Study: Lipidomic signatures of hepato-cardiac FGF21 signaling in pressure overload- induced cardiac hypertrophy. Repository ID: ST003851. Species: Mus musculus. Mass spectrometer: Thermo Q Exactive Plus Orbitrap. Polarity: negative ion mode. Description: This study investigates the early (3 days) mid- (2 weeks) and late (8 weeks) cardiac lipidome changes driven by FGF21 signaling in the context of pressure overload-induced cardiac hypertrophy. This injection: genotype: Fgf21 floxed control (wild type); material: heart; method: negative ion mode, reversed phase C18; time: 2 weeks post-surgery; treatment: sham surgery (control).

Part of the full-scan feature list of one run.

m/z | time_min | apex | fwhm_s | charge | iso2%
497.0245 | 2.89 | 7.1e4 | 18 | - | -
369.0360 | 2.89 | 6.9e4 | 16 | - | -
446.8044 | 2.89 | 6.5e4 | 65 | - | -
341.0045 | 2.90 | 1.3e5 | 13 | - | -
283.0014 | 2.90 | 1.2e5 | 14 | - | -
323.0139 | 2.90 | 1.1e5 | 18 | - | -
186.9978 | 2.90 | 9.9e4 | 16 | - | -
419.0328 | 2.90 | 8.9e4 | 16 | - | -
487.0205 | 2.90 | 8.2e4 | 17 | - | -
451.0393 | 2.90 | 6.7e4 | 17 | - | -
365.0248 | 2.91 | 9.5e4 | 12 | - | -
465.0181 | 2.91 | 9.3e4 | 16 | - | -
276.9916 | 2.91 | 6.7e4 | 22 | - | -
595.0225 | 2.91 | 6.4e4 | 17 | - | -
559.0216 | 2.91 | 6.3e4 | 20 | - | -
433.0486 | 2.91 | 6.3e4 | 16 | - | -
356.1634 | 2.92 | 1.2e5 | 4 | - | -
273.0170 | 2.92 | 1.1e5 | 16 | - | -
529.0307 | 2.92 | 9.8e4 | 15 | - | -
212.9974 | 2.92 | 8.2e4 | 17 | - | -
533.0424 | 2.92 | 7.7e4 | 16 | - | -
363.0094 | 2.92 | 7.6e4 | 19 | - | -
661.0315 | 2.92 | 6.3e4 | 13 | - | -
333.0187 | 2.93 | 1.0e5 | 18 | - | -
307.0025 | 2.93 | 8.2e4 | 17 | - | -
162.9976 | 2.93 | 8.1e4 | 16 | - | -
230.9880 | 2.93 | 8.0e4 | 12 | - | -
287.0126 | 2.93 | 7.8e4 | 22 | - | -
397.0308 | 2.93 | 7.0e4 | 15 | - | -
257.9066 | 2.93 | 6.5e4 | 7 | - | -
199.8637 | 2.95 | 1.9e5 | 8 | - | -
514.2242 | 2.95 | 1.8e5 | 8 | - | -
190.8583 | 2.95 | 8.7e4 | 111 | - | -
301.0120 | 2.95 | 7.6e4 | 12 | - | -
515.0150 | 2.95 | 6.9e4 | 16 | - | -
467.0337 | 2.95 | 6.3e4 | 17 | - | -
489.7886 | 2.97 | 1.2e5 | 14 | - | -
203.8565 | 2.97 | 9.0e4 | 10 | - | -
525.1878 | 2.97 | 7.7e4 | 8 | - | -
757.0852 | 2.97 | 6.9e4 | 7 | - | -
490.7863 | 2.98 | 1.8e5 | 14 | - | -
340.8601 | 2.98 | 1.7e5 | 8 | - | -
297.1532 | 2.98 | 1.4e5 | 6 | - | -
531.1866 | 2.98 | 1.3e5 | 8 | - | -
528.1872 | 2.98 | 9.4e4 | 6 | - | -
529.1852 | 2.98 | 8.6e4 | 6 | - | -
265.1481 | 2.98 | 8.6e4 | 5 | - | -
565.7143 | 2.98 | 8.1e4 | 13 | - | -
530.1877 | 2.98 | 7.2e4 | 7 | - | -
356.9081 | 2.98 | 7.2e4 | 6 | - | -
601.0306 | 2.98 | 6.8e4 | 18 | - | -
551.0335 | 2.98 | 6.7e4 | 18 | - | -
513.0189 | 2.98 | 6.4e4 | 16 | - | -
825.0741 | 2.98 | 6.3e4 | 7 | - | -
379.1800 | 2.99 | 2.7e5 | 5 | 1 | -
455.2324 | 2.99 | 2.5e5 | 5 | 1 | -
339.2004 | 2.99 | 2.4e5 | 6 | 1 | -
343.8534 | 2.99 | 2.3e5 | 7 | - | -
843.4903 | 2.99 | 1.9e5 | 4 | 1 | 37
841.4902 | 2.99 | 1.7e5 | 4 | - | -
403.3070 | 2.99 | 1.7e5 | 6 | 1 | -
332.8273 | 2.99 | 1.7e5 | 8 | - | -
780.5220 | 2.99 | 1.6e5 | 5 | 1 | -
842.4909 | 2.99 | 1.5e5 | 4 | - | -
722.6000 | 2.99 | 1.5e5 | 6 | - | -
840.4908 | 2.99 | 1.2e5 | 4 | - | -
340.9408 | 2.99 | 1.1e5 | 7 | - | -
297.8679 | 2.99 | 8.3e4 | 9 | - | -
323.8852 | 2.99 | 8.3e4 | 9 | - | -
440.2239 | 2.99 | 7.2e4 | 8 | - | -
503.1918 | 2.99 | 6.4e4 | 4 | - | -
314.8609 | 3.00 | 1.8e5 | 9 | - | -
837.4911 | 3.00 | 1.1e5 | 4 | - | -
202.8582 | 3.00 | 1.1e5 | 9 | - | -
313.8630 | 3.00 | 8.9e4 | 12 | - | -
222.8838 | 3.00 | 8.2e4 | 6 | - | -
579.1058 | 3.00 | 7.8e4 | 5 | - | -
555.1572 | 3.00 | 7.2e4 | 5 | - | -
583.0396 | 3.00 | 6.7e4 | 17 | - | -
839.4893 | 3.00 | 6.5e4 | 4 | - | -
491.7839 | 3.01 | 1.5e5 | 13 | 1 | -
331.8294 | 3.01 | 6.6e4 | 17 | - | -
260.8990 | 3.02 | 2.6e5 | 9 | - | -
161.9124 | 3.02 | 2.5e5 | 9 | - | -
202.8621 | 3.02 | 1.6e5 | 9 | - | -
293.1763 | 3.02 | 1.1e5 | 12 | - | -
298.8657 | 3.02 | 8.4e4 | 7 | - | -
297.1627 | 3.02 | 7.0e4 | 10 | - | -
511.0399 | 3.02 | 6.4e4 | 19 | - | -
473.2829 | 3.03 | 1.0e5 | 10 | - | -
281.2488 | 3.03 | 1.0e5 | 7 | - | -
387.0267 | 3.03 | 1.0e5 | 16 | - | -
415.0214 | 3.03 | 9.2e4 | 18 | - | -
437.0234 | 3.03 | 7.7e4 | 18 | - | -
431.0162 | 3.03 | 7.0e4 | 19 | - | -
577.0320 | 3.03 | 6.8e4 | 15 | - | -
643.0406 | 3.03 | 6.7e4 | 15 | - | -
291.0076 | 3.04 | 1.5e5 | 18 | - | -
355.0203 | 3.04 | 1.4e5 | 16 | - | -
469.0296 | 3.04 | 8.8e4 | 17 | - | -
